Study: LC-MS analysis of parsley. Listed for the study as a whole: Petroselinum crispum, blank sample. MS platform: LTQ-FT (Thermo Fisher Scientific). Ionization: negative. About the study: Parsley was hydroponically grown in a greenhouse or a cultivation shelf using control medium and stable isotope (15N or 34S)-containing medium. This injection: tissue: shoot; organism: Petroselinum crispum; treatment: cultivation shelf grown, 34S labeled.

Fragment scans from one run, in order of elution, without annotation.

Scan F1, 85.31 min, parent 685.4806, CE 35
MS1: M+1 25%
[327.181,51%],[353.315,27%],[373.019,29%],[391.193,26%],[409.500,26%],[425.320,29%],[455.088,22%],[609.292,81%],[618.536,65%],[625.323,61%],[639.046,100%],[642.472,72%],[653.457,52%],[667.474,89%]

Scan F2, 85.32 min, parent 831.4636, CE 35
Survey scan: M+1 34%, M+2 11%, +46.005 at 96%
[249.257,29%],[253.132,33%],[309.363,32%],[327.165,66%],[415.312,12%],[505.712,10%],[545.261,71%],[643.879,12%],[679.402,10%],[784.986,13%],[794.843,37%],[795.515,100%],[803.649,22%],[813.423,54%]

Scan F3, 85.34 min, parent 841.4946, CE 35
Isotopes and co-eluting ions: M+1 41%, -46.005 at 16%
[253.189,26%],[269.200,34%],[320.949,29%],[397.237,73%],[563.181,25%],[590.925,86%],[605.501,28%],[645.550,100%],[655.358,46%],[704.312,29%],[765.489,44%],[803.274,30%],[823.110,79%],[823.915,25%]

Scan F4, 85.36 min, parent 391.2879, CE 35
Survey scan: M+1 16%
[226.007,6%],[262.102,3%],[269.145,4%],[305.137,2%],[316.981,5%],[345.192,100%],[346.068,2%],[347.263,8%],[348.250,4%],[355.232,4%],[363.224,5%],[373.271,32%],[374.304,4%],[376.162,3%]

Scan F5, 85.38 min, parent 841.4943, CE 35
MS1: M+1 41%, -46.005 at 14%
[363.194,29%],[498.415,43%],[529.044,22%],[675.382,23%],[687.849,43%],[783.545,53%],[794.272,38%],[796.479,25%],[797.359,100%],[804.655,28%],[805.726,27%],[818.966,62%],[820.596,22%],[823.502,35%]

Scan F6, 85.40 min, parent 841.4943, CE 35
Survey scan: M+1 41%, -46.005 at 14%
[280.108,35%],[513.118,35%],[596.291,34%],[609.322,52%],[647.516,100%],[703.563,47%],[750.136,74%],[757.887,82%],[783.158,85%],[783.856,61%],[795.743,85%],[797.937,51%],[823.848,84%],[824.488,47%]

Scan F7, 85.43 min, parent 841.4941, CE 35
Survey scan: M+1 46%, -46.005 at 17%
[425.512,38%],[469.385,75%],[472.771,43%],[525.525,48%],[629.235,50%],[633.390,36%],[695.394,45%],[754.350,85%],[794.462,44%],[795.679,100%],[797.504,55%],[805.838,57%],[809.682,38%],[823.665,91%]

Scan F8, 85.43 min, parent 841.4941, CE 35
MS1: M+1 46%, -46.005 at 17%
[364.243,36%],[379.141,46%],[484.173,41%],[531.908,43%],[575.259,24%],[617.765,22%],[671.348,24%],[680.752,24%],[757.870,69%],[761.527,32%],[796.045,27%],[798.664,52%],[823.729,100%],[824.688,39%]

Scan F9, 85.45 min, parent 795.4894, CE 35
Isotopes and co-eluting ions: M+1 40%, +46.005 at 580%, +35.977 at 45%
[253.120,20%],[291.240,27%],[309.185,38%],[310.180,28%],[546.329,36%],[560.622,18%],[595.264,26%],[661.926,21%],[711.869,21%],[731.915,35%],[750.541,100%],[752.626,21%],[779.687,17%],[780.921,28%]

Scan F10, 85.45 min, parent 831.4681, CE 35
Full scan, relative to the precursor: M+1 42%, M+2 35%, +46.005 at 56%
[253.232,28%],[309.157,34%],[327.204,48%],[447.084,9%],[484.973,19%],[490.331,17%],[545.242,57%],[563.415,39%],[571.181,9%],[744.011,9%],[769.592,11%],[776.510,8%],[784.760,24%],[795.251,100%]

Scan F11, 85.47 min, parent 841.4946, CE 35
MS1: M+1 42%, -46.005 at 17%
[269.080,89%],[563.411,54%],[566.356,57%],[661.116,21%],[671.741,59%],[706.510,26%],[737.160,56%],[770.289,80%],[781.566,100%],[782.679,25%],[783.614,25%],[796.615,86%],[797.874,42%],[823.625,53%]

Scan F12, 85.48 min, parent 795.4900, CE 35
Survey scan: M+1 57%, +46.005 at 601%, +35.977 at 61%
[249.231,36%],[253.152,48%],[309.177,25%],[327.322,42%],[485.208,22%],[527.184,19%],[545.253,60%],[559.540,21%],[563.316,21%],[731.147,100%],[748.132,13%],[751.356,22%],[771.691,17%],[777.500,18%]

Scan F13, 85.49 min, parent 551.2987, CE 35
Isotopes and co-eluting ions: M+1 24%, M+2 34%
[159.101,12%],[298.892,8%],[329.226,5%],[342.245,5%],[403.028,13%],[455.325,11%],[463.500,10%],[465.308,16%],[504.902,9%],[507.414,26%],[515.295,22%],[533.309,100%],[534.620,5%],[542.809,29%]

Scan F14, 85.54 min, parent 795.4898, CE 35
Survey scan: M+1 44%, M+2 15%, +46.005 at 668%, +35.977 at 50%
[234.924,7%],[249.232,21%],[253.191,34%],[291.245,14%],[309.326,39%],[545.311,32%],[559.455,22%],[563.361,7%],[690.346,9%],[731.066,100%],[749.116,46%],[749.856,18%],[751.670,13%],[777.327,26%]

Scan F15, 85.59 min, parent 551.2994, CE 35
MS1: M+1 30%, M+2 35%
[174.983,28%],[295.333,26%],[323.105,46%],[349.316,26%],[409.058,26%],[445.714,68%],[467.342,34%],[468.057,43%],[491.914,100%],[492.994,76%],[504.855,58%],[505.520,43%],[507.284,50%],[533.110,84%]

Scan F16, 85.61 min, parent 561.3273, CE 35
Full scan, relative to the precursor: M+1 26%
[269.076,100%],[270.077,5%],[279.233,15%],[280.222,15%],[281.312,20%],[311.051,4%],[391.246,4%],[413.192,4%],[431.219,22%],[443.117,6%],[516.487,10%],[517.188,38%]

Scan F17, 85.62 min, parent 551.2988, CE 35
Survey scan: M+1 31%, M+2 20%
[225.122,83%],[239.296,38%],[281.295,24%],[349.280,39%],[418.984,40%],[437.448,28%],[453.548,43%],[455.162,33%],[461.485,52%],[507.228,100%],[515.152,69%],[522.563,22%],[532.810,54%],[542.587,54%]

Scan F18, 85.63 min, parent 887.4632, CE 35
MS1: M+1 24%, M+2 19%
[471.701,16%],[534.389,20%],[539.344,12%],[557.442,26%],[617.617,13%],[656.980,21%],[768.633,31%],[788.996,45%],[827.904,18%],[841.413,100%],[851.439,16%],[855.707,33%],[868.586,34%],[869.782,48%]

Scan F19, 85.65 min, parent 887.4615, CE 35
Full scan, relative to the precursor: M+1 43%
[266.938,43%],[371.307,11%],[421.677,36%],[515.355,19%],[540.409,7%],[557.573,24%],[595.285,32%],[743.140,8%],[756.575,10%],[776.685,81%],[805.509,16%],[841.345,100%],[846.700,47%],[869.427,17%]

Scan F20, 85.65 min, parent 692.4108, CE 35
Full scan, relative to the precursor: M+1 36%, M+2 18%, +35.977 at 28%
[195.950,4%],[215.071,93%],[381.312,2%],[446.541,3%],[450.494,2%],[476.302,32%],[563.480,3%],[587.275,4%],[605.497,2%],[616.581,9%],[620.108,4%],[646.399,7%],[668.823,2%],[674.518,100%]

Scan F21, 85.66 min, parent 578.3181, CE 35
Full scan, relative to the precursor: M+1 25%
[169.052,13%],[261.969,12%],[307.922,23%],[486.510,23%],[493.717,36%],[504.205,16%],[505.406,25%],[532.278,100%],[533.309,21%],[535.387,35%],[559.535,65%],[560.235,14%],[561.506,11%],[562.430,24%]

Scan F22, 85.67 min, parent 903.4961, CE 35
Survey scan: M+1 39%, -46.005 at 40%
[410.458,56%],[485.992,51%],[651.204,54%],[670.005,46%],[768.824,72%],[803.399,53%],[816.279,58%],[822.526,40%],[835.618,61%],[857.021,35%],[872.281,67%],[884.393,35%],[885.173,100%],[885.824,44%]

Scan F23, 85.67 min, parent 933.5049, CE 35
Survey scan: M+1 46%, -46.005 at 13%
[415.292,22%],[451.319,41%],[538.991,54%],[653.539,23%],[654.333,37%],[701.196,42%],[735.482,60%],[803.450,31%],[805.209,100%],[833.901,32%],[871.641,19%],[887.078,68%],[897.543,20%],[915.478,93%]

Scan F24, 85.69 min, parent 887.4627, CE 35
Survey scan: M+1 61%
[607.092,23%],[626.673,18%],[639.591,13%],[657.474,22%],[692.951,25%],[702.820,40%],[722.496,44%],[826.567,13%],[840.650,26%],[841.487,100%],[843.951,18%],[868.614,60%],[870.105,24%],[873.596,18%]

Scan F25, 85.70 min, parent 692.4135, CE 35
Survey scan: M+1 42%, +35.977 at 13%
[215.142,47%],[279.276,49%],[476.471,30%],[616.414,5%],[646.135,2%],[659.934,3%],[674.416,100%],[675.279,2%]

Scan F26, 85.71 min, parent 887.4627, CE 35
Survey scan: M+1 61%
[397.029,18%],[528.326,24%],[538.561,19%],[675.313,15%],[701.744,29%],[742.567,17%],[771.382,13%],[806.178,14%],[817.289,26%],[823.212,18%],[841.680,43%],[842.374,100%],[856.785,19%],[870.036,52%]

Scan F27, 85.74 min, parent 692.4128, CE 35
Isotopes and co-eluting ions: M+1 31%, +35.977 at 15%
[215.228,46%],[279.349,50%],[394.257,2%],[458.314,3%],[476.417,21%],[587.386,2%],[616.257,5%],[616.871,3%],[648.402,2%],[674.412,100%],[675.432,4%]

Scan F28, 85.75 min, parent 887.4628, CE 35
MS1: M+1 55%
[368.365,11%],[484.315,8%],[558.359,15%],[583.623,18%],[624.293,15%],[709.869,10%],[714.527,31%],[757.861,24%],[827.553,8%],[828.287,9%],[842.238,100%],[843.924,15%],[844.622,24%],[869.710,11%]

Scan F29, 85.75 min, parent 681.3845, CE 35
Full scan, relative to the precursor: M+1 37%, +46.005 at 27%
[213.089,10%],[249.273,29%],[253.194,12%],[363.203,2%],[431.273,22%],[449.318,100%],[519.274,3%],[585.416,2%],[635.662,3%],[637.409,10%],[645.430,4%],[662.831,6%],[663.913,9%],[666.607,3%]

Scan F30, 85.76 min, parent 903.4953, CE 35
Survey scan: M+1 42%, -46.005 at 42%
[295.232,24%],[556.139,29%],[571.586,17%],[599.747,24%],[637.628,19%],[741.687,15%],[754.049,48%],[757.695,28%],[781.132,16%],[813.812,18%],[857.446,20%],[865.514,28%],[867.413,24%],[885.586,100%]

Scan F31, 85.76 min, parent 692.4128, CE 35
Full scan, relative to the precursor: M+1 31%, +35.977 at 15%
[215.159,83%],[216.206,14%],[277.160,7%],[279.348,40%],[280.288,41%],[461.467,6%],[475.930,9%],[476.696,19%],[477.451,9%],[587.559,6%],[588.736,6%],[617.375,13%],[674.411,51%],[675.470,100%]

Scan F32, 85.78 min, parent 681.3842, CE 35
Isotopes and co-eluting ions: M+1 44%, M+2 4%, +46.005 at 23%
[213.152,9%],[249.223,24%],[253.194,4%],[311.218,3%],[431.323,31%],[449.352,100%],[543.292,2%],[619.890,2%],[634.834,2%],[635.596,3%],[637.341,9%],[649.503,2%],[663.561,2%]

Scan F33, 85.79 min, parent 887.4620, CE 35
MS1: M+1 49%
[289.216,32%],[487.517,34%],[558.465,14%],[716.413,12%],[740.917,12%],[774.461,16%],[782.671,20%],[796.197,17%],[813.829,43%],[833.362,16%],[841.668,26%],[842.369,100%],[852.491,87%],[870.254,96%]

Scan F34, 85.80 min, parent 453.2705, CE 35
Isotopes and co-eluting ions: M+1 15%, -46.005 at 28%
[256.319,4%],[407.349,100%],[434.817,2%]

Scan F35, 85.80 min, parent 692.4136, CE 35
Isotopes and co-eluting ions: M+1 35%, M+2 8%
[215.119,57%],[216.174,5%],[279.299,49%],[280.153,22%],[413.289,5%],[423.482,4%],[458.311,3%],[476.356,18%],[477.375,13%],[567.799,5%],[617.479,4%],[647.479,5%],[674.654,58%],[675.616,100%]

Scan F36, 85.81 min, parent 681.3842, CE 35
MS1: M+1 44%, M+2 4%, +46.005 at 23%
[238.186,6%],[249.169,37%],[253.235,6%],[431.266,25%],[432.355,5%],[449.371,100%],[450.397,38%],[514.376,6%],[552.521,5%],[598.098,6%],[609.886,3%],[635.967,4%],[652.192,5%],[664.286,5%]

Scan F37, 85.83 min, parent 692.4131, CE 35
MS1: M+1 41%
[215.191,96%],[216.078,27%],[279.307,63%],[280.320,50%],[413.415,10%],[432.895,5%],[476.276,22%],[477.304,13%],[495.578,6%],[616.724,16%],[617.574,7%],[647.384,6%],[674.505,52%],[675.429,100%]

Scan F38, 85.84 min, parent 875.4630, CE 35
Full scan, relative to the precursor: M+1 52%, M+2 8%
[371.293,20%],[527.430,12%],[553.374,13%],[659.812,22%],[701.567,26%],[727.764,40%],[729.123,23%],[791.063,16%],[815.391,18%],[829.176,100%],[829.878,19%],[838.691,20%],[856.629,12%],[857.792,23%]

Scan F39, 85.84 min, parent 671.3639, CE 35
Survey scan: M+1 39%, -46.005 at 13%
[249.273,22%],[393.307,5%],[399.366,4%],[475.806,10%],[485.340,5%],[563.039,9%],[567.696,5%],[603.064,7%],[607.188,8%],[613.308,5%],[625.260,100%],[627.202,17%],[639.156,32%],[653.323,20%]

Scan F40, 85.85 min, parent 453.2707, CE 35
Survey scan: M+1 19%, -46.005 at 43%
[255.290,7%],[256.320,4%],[407.346,100%],[435.202,6%]

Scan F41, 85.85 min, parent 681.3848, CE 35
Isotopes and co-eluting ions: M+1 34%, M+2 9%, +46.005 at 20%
[213.218,13%],[250.232,17%],[253.204,6%],[431.237,27%],[432.209,14%],[449.403,100%],[450.464,57%],[587.220,7%],[598.322,6%],[614.530,10%],[636.076,12%],[638.400,10%],[664.244,9%],[665.284,10%]

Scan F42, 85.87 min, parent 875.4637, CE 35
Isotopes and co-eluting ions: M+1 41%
[519.101,19%],[544.133,14%],[551.297,29%],[586.721,15%],[649.310,18%],[657.499,19%],[784.081,14%],[791.028,9%],[799.342,12%],[829.312,100%],[831.195,16%],[856.845,29%],[857.653,11%],[860.790,16%]

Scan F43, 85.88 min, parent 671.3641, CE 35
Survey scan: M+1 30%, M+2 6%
[359.378,12%],[375.112,15%],[393.244,9%],[418.968,10%],[459.870,10%],[485.165,21%],[527.296,14%],[563.304,18%],[565.601,9%],[597.263,12%],[625.058,100%],[627.340,33%],[637.290,10%],[654.197,13%]

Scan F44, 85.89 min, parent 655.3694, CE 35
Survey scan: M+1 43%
[235.122,3%],[253.211,7%],[277.332,77%],[352.758,3%],[377.278,42%],[395.294,100%],[493.272,4%],[509.382,3%],[569.546,3%],[571.002,4%],[609.141,16%],[636.564,17%],[637.257,10%],[638.491,3%]

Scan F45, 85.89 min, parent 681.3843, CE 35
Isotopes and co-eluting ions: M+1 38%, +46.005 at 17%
[213.091,14%],[249.260,36%],[253.261,9%],[431.332,52%],[432.279,23%],[449.441,100%],[450.325,63%],[519.602,6%],[594.344,11%],[600.914,12%],[626.389,6%],[631.174,5%],[638.385,10%],[664.415,16%]

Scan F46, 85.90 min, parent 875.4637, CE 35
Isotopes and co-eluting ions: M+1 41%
[516.034,25%],[545.236,17%],[674.762,24%],[685.231,16%],[723.503,19%],[760.708,18%],[779.871,19%],[800.612,29%],[816.739,19%],[829.411,45%],[830.470,100%],[857.701,77%],[858.465,23%],[866.739,17%]

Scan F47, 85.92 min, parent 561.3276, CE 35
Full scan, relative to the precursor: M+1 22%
[253.120,4%],[279.288,85%],[346.094,7%],[355.271,3%],[473.480,2%],[476.954,6%],[487.155,3%],[493.359,4%],[499.425,2%],[501.415,4%],[515.210,100%],[541.571,5%],[542.712,4%],[543.470,9%]

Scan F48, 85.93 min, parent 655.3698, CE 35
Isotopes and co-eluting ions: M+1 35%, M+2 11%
[233.103,11%],[235.031,6%],[253.160,15%],[367.356,6%],[377.354,86%],[395.253,100%],[405.130,7%],[493.328,7%],[579.051,5%],[609.377,10%],[623.208,12%],[625.342,5%],[637.501,22%],[638.200,5%]

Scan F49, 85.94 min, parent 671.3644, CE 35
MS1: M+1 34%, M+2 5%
[249.246,28%],[281.171,8%],[393.119,5%],[485.266,19%],[533.337,9%],[543.198,17%],[561.492,9%],[593.516,7%],[598.550,7%],[607.195,16%],[625.236,100%],[627.163,9%],[643.227,6%],[653.167,18%]

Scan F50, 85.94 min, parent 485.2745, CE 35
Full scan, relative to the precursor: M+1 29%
[249.311,17%],[280.153,93%],[422.702,36%],[427.277,23%],[428.235,48%],[429.414,67%],[439.331,24%],[441.541,35%],[447.514,20%],[450.099,15%],[451.205,15%],[467.514,36%],[469.575,100%],[470.525,32%]

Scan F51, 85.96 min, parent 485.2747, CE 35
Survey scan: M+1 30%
[161.169,21%],[249.202,51%],[280.182,58%],[401.173,30%],[413.370,31%],[421.361,75%],[430.526,26%],[438.988,44%],[441.203,34%],[466.389,34%],[467.038,95%],[467.750,33%],[469.336,100%],[470.348,90%]

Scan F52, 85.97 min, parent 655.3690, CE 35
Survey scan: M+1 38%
[234.983,19%],[253.194,9%],[377.314,67%],[395.335,100%],[398.288,3%],[493.301,19%],[565.599,4%],[568.908,4%],[587.707,4%],[592.605,4%],[609.436,14%],[619.174,3%],[635.473,3%],[637.282,22%]

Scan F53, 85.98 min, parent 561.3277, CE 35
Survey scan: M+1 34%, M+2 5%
[279.299,100%],[402.018,4%],[415.296,4%],[489.459,5%],[499.759,6%],[515.206,91%],[516.716,5%],[518.898,3%],[524.676,3%],[533.478,6%],[535.946,3%],[542.530,3%],[543.256,11%],[544.256,3%]

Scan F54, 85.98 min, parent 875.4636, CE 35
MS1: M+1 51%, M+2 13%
[277.336,25%],[545.386,24%],[553.429,18%],[643.214,17%],[706.848,15%],[729.356,23%],[796.444,10%],[813.544,14%],[829.351,95%],[830.295,100%],[832.306,25%],[857.285,15%],[858.492,38%],[859.442,11%]

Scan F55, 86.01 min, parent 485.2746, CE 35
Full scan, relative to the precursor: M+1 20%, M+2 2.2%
[277.293,15%],[280.182,51%],[339.252,19%],[413.385,9%],[414.257,14%],[421.406,29%],[422.374,16%],[429.268,16%],[430.397,16%],[438.529,7%],[439.137,14%],[448.519,16%],[469.363,100%],[470.416,38%]

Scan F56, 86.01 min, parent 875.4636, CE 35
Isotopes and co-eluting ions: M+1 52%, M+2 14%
[658.133,8%],[695.539,7%],[709.892,14%],[731.708,9%],[740.702,10%],[780.732,7%],[802.124,17%],[812.871,5%],[826.437,10%],[830.127,100%],[830.762,6%],[846.553,27%],[857.723,20%],[858.528,6%]

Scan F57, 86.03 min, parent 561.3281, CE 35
[279.305,50%],[283.293,3%],[310.101,2%],[363.444,5%],[470.271,2%],[476.474,3%],[489.066,11%],[493.244,2%],[497.597,4%],[515.272,100%],[534.226,2%],[542.727,5%],[543.595,2%]

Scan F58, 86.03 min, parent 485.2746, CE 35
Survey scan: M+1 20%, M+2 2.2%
[280.168,51%],[296.288,14%],[422.404,18%],[429.277,38%],[430.288,26%],[440.304,46%],[443.424,17%],[453.507,20%],[467.487,29%],[468.380,26%],[469.388,96%],[470.410,100%],[471.349,20%],[472.270,18%]

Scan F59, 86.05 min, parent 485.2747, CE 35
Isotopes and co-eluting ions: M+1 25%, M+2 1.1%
[248.987,9%],[280.149,43%],[281.005,15%],[387.179,7%],[402.105,6%],[409.195,6%],[413.404,10%],[429.369,50%],[440.183,100%],[464.023,10%],[468.146,47%],[469.226,65%],[470.340,52%],[471.427,19%]

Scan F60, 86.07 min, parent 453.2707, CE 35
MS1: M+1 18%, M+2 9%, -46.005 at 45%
[255.217,5%],[407.458,100%],[435.097,10%]
